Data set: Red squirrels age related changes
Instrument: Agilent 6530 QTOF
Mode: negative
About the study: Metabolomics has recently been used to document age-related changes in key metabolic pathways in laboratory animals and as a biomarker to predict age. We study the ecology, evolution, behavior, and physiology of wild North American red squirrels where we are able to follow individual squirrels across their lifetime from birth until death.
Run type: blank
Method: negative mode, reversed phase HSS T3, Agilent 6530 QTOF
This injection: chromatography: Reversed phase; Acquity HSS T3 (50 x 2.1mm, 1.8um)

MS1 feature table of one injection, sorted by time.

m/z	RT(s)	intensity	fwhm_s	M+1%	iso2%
173.958	1594	3.8e3	19	-	-
778.575	1595	1.8e3	6	53	-
664.589	1596	6.7e3	6	52	12
988.634	1596	1.5e3	9	38	-
943.622	1596	5.1e3	8	-	-
164.919	1597	1.7e3	7	-	-
147.927	1597	1.2e3	15	-	-
915.634	1597	5.0e3	9	54	-
984.622	1597	1.5e3	10	-	-
993.650	1598	5.7e3	9	58	21
173.930	1599	7.4e3	10	-	-
944.624	1599	3.8e3	8	46	19
927.668	1599	3.1e3	8	-	-
983.620	1599	2.5e3	11	-	-
985.617	1599	1.7e3	9	-	-
159.947	1599	2.0e3	20	-	-
987.630	1600	2.3e3	8	-	-
680.576	1603	6.0e3	7	53	48
770.561	1603	2.3e3	6	55	26
834.639	1604	1.3e3	8	36	-
776.551	1604	7.3e3	6	67	25
690.605	1604	2.8e3	8	51	-
928.621	1604	2.3e3	6	62	-
842.671	1604	1.7e3	7	56	44
833.648	1604	1.4e3	7	-	-
102.944	1605	2.5e3	6	-	-
164.923	1605	1.6e3	8	-	-
230.872	1605	1.3e3	10	-	-
639.521	1606	2.8e3	6	-	-
465.305	1606	2.1e3	10	28	-
200.860	1606	1.4e3	9	-	-
164.920	1608	1.8e3	10	-	-
184.910	1608	1.3e3	8	-	-
868.644	1609	2.1e3	6	52	21
173.958	1612	3.3e3	25	-	-
847.647	1613	7.1e3	8	-	-
173.927	1614	6.1e3	40	-	-
849.646	1614	3.2e3	9	45	15
943.623	1614	3.0e3	8	65	-
915.634	1614	3.5e3	9	51	-
796.576	1614	2.2e3	6	-	-
859.536	1615	2.8e3	100	-	-
652.589	1615	1.2e3	9	-	-
845.672	1615	2.6e3	5	51	-
700.599	1615	1.6e3	6	-	-
738.533	1616	2.4e3	10	63	22
352.918	1616	1.6e3	27	-	-
642.560	1616	2.8e3	9	45	42
289.919	1617	1.9e3	52	-	-
173.930	1618	5.3e3	9	-	-
138.895	1618	1.6e3	29	-	-
184.910	1618	1.4e3	19	-	-
159.949	1619	1.6e3	7	-	-
255.233	1619	1.4e3	105	-	-
303.899	1620	1.6e3	50	-	-
894.660	1621	2.5e3	9	60	21
188.903	1622	1.5e3	30	-	-
833.675	1622	1.3e3	7	63	-
102.934	1623	3.3e3	4	-	-
599.320	1623	4.8e3	41	35	9
764.550	1623	1.8e3	7	-	-
284.877	1623	1.3e3	14	-	-
871.689	1624	3.1e3	8	67	27
939.679	1624	1.4e3	7	63	-
668.579	1624	1.4e3	8	53	42
665.537	1626	3.4e3	7	52	-
115.955	1628	1.6e3	51	-	-
904.638	1629	1.5e3	8	88	-
971.622	1629	1.6e3	11	62	-
981.650	1630	2.9e3	10	58	26
931.624	1630	2.3e3	9	63	-
913.662	1631	7.0e3	9	55	19
835.647	1631	4.6e3	9	54	44
903.634	1631	2.6e3	9	-	-
138.897	1631	1.4e3	8	-	-
859.687	1632	2.3e3	7	48	-
860.540	1632	1.4e3	51	-	-
159.947	1634	1.8e3	58	-	-
182.900	1634	1.3e3	50	-	-
102.943	1636	3.1e3	4	-	-
180.972	1636	1.4e3	28	-	-
668.576	1637	4.0e3	7	45	43
764.550	1638	4.4e3	7	63	24
678.605	1639	1.7e3	6	-	-
174.882	1642	1.2e3	44	-	-
249.843	1644	1.3e3	28	-	-
920.674	1645	1.8e3	9	61	-
846.663	1646	4.6e3	8	55	48
856.689	1646	3.0e3	7	61	-
942.635	1647	3.8e3	7	66	30
199.851	1648	1.3e3	18	-	-
784.576	1648	1.4e3	7	56	29
284.878	1649	2.0e3	41	-	-
102.941	1650	3.3e3	13	-	-
230.871	1650	2.5e3	41	-	-
188.903	1651	1.6e3	27	-	-
184.910	1651	1.4e3	14	-	-
173.929	1652	4.2e3	10	-	-
259.871	1653	1.7e3	20	-	-
778.565	1653	1.3e3	8	-	-
666.605	1654	4.8e3	7	58	15
102.934	1654	3.3e3	4	-	-
183.856	1655	1.5e3	27	-	-
138.895	1655	1.7e3	33	-	-
188.901	1658	1.6e3	4	-	-
102.954	1661	2.6e3	5	-	-
164.923	1662	2.1e3	47	-	-
200.859	1664	2.6e3	40	-	-
692.621	1667	5.7e3	7	-	-
685.589	1667	2.6e3	6	-	-
135.897	1667	1.4e3	117	-	-
693.624	1668	2.7e3	8	-	-
102.940	1669	3.4e3	3	-	-
183.855	1669	1.4e3	17	-	-
188.903	1670	1.6e3	18	-	-
967.004	1671	1.5e3	92	-	-
102.953	1671	2.6e3	5	-	-
102.934	1672	3.4e3	5	-	-
474.286	1673	3.3e3	35	-	-
164.920	1675	1.9e3	11	-	-
173.957	1676	2.8e3	6	-	-
927.678	1677	8.4e3	9	60	20
917.650	1677	3.3e3	10	62	47
985.638	1677	2.3e3	10	-	-
159.947	1677	2.1e3	11	-	-
203.972	1677	1.6e3	17	-	-
231.931	1677	1.4e3	18	-	-
184.910	1677	1.3e3	41	-	-
945.639	1678	2.4e3	9	66	30
849.663	1678	5.9e3	9	56	57
995.665	1678	4.0e3	9	58	22
362.948	1678	1.5e3	10	31	-
986.640	1679	1.4e3	9	82	-
989.648	1679	1.3e3	9	-	-
132.871	1680	1.4e3	13	-	-
159.947	1681	1.7e3	69	-	-
102.934	1686	3.3e3	13	-	-
138.894	1686	1.3e3	25	-	-
779.569	1687	7.6e3	8	37	-
102.954	1687	2.8e3	13	-	-
242.943	1688	1.3e3	34	-	-
692.620	1688	4.7e3	8	50	15
670.593	1688	1.4e3	9	48	44
766.563	1690	1.6e3	11	54	36
754.567	1692	2.2e3	7	56	26
658.593	1693	2.0e3	7	-	-
201.886	1693	1.3e3	6	-	-
284.878	1695	1.5e3	17	-	-
863.567	1697	2.1e3	114	-	-
102.942	1698	3.5e3	18	-	-
249.843	1698	1.5e3	45	-	-
640.580	1699	1.9e3	6	-	-
798.594	1700	1.7e3	8	70	28
164.920	1701	1.7e3	7	-	-
792.579	1702	1.8e3	8	69	41
696.609	1704	1.5e3	8	-	-
657.522	1706	2.0e3	10	42	47
284.878	1706	1.6e3	9	-	-
780.582	1707	2.1e3	8	61	35
684.608	1707	1.6e3	9	54	52
864.573	1708	1.3e3	64	-	-
680.620	1710	4.4e3	9	46	19
284.878	1717	1.7e3	17	-	-
742.528	1717	1.4e3	61	-	-
164.920	1718	2.2e3	7	-	-
201.887	1718	1.3e3	20	-	-
164.923	1720	2.1e3	44	-	-
922.691	1722	1.8e3	11	-	-
102.934	1725	3.2e3	6	-	-
102.954	1725	2.9e3	6	-	-
230.872	1725	1.9e3	34	-	-
102.943	1729	3.3e3	5	-	-
184.909	1733	1.3e3	14	-	-
284.876	1737	1.5e3	8	-	-
102.934	1739	3.8e3	4	-	-
102.943	1740	3.4e3	9	-	-
180.972	1741	1.4e3	5	-	-
164.920	1742	1.8e3	8	-	-
115.954	1745	1.4e3	83	-	-
180.973	1746	1.3e3	88	-	-
164.924	1751	2.0e3	27	-	-
684.608	1752	2.3e3	11	50	53
780.581	1753	2.1e3	12	60	-
230.872	1755	1.6e3	28	-	-
284.878	1756	1.5e3	44	-	-
207.925	1757	1.3e3	4	-	-
102.944	1758	3.0e3	13	-	-
164.923	1758	2.2e3	8	-	-
180.973	1760	1.4e3	22	-	-
102.954	1762	2.8e3	4	-	-
230.875	1766	1.4e3	10	-	-
102.933	1766	3.3e3	4	14	-
102.954	1766	2.5e3	4	-	-
164.926	1766	2.0e3	4	-	-
102.944	1770	3.1e3	10	-	-
778.587	1773	1.5e3	9	-	-
688.612	1774	1.3e3	10	-	-
687.608	1775	5.4e3	9	-	-
164.922	1776	2.1e3	11	-	-
242.942	1777	1.3e3	5	-	-
284.877	1778	1.3e3	26	-	-
164.923	1780	2.1e3	10	-	-
102.946	1785	3.2e3	9	-	-
132.869	1785	1.7e3	105	-	-
200.861	1789	1.3e3	5	-	-
230.873	1790	1.5e3	11	-	-
102.934	1794	3.1e3	3	-	-
